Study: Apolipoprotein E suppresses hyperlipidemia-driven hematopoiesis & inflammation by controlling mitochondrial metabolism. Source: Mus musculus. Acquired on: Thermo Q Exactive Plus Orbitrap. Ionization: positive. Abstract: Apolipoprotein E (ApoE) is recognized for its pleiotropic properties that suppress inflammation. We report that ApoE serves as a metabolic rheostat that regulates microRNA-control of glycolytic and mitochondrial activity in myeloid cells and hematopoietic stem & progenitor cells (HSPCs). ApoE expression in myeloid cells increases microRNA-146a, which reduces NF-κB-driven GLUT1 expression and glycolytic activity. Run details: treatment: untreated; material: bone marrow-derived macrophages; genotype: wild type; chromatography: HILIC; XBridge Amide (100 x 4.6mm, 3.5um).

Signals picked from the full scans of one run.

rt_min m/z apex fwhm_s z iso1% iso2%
7.84 164.128 1.1e5 14 - - -
7.84 132.120 1.0e5 10 - - -
7.84 200.164 8.7e4 36 - - -
7.84 105.953 7.9e4 42 - - -
7.84 132.158 7.7e4 34 - - -
7.84 344.041 7.2e4 51 - - -
7.84 69.070 5.4e4 19 - - -
7.86 148.060 1.1e6 20 1 5 -
7.86 130.050 1.0e6 17 1 6 7
7.86 340.047 7.1e5 51 - - -
7.86 171.076 2.7e5 31 - - -
7.86 503.050 2.3e5 48 - - -
7.86 146.027 1.7e5 44 - - -
7.86 189.087 1.6e5 24 - - -
7.86 203.081 1.3e5 25 - - -
7.86 557.051 7.5e4 24 - - -
7.86 216.123 5.8e4 27 - - -
7.86 452.045 5.5e4 19 - - -
7.86 237.087 4.7e4 7 - - -
7.89 342.044 3.2e5 51 - - -
7.89 177.043 2.9e5 55 - - -
7.89 132.109 1.5e5 36 - - -
7.89 870.076 8.3e4 29 - - -
7.89 420.550 8.0e4 48 - - -
7.89 344.206 7.6e4 25 - - -
7.89 132.113 6.4e4 17 - - -
7.89 392.051 6.3e4 41 - - -
7.89 134.045 5.3e4 19 - - -
7.89 215.139 5.0e4 17 - - -
7.92 169.061 9.1e4 27 - - -
7.92 144.976 5.5e4 24 - - -
7.92 157.061 5.3e4 19 - - -
7.95 76.076 1.6e5 12 - - -
7.95 156.959 1.1e5 59 - - -
7.98 270.155 1.2e6 12 1 11 -
7.98 147.076 7.8e5 37 - - -
7.98 139.098 4.7e5 12 - - -
7.98 253.128 4.0e5 12 - - -
7.98 140.082 1.8e5 10 - - -
7.98 144.977 5.1e4 9 - - -
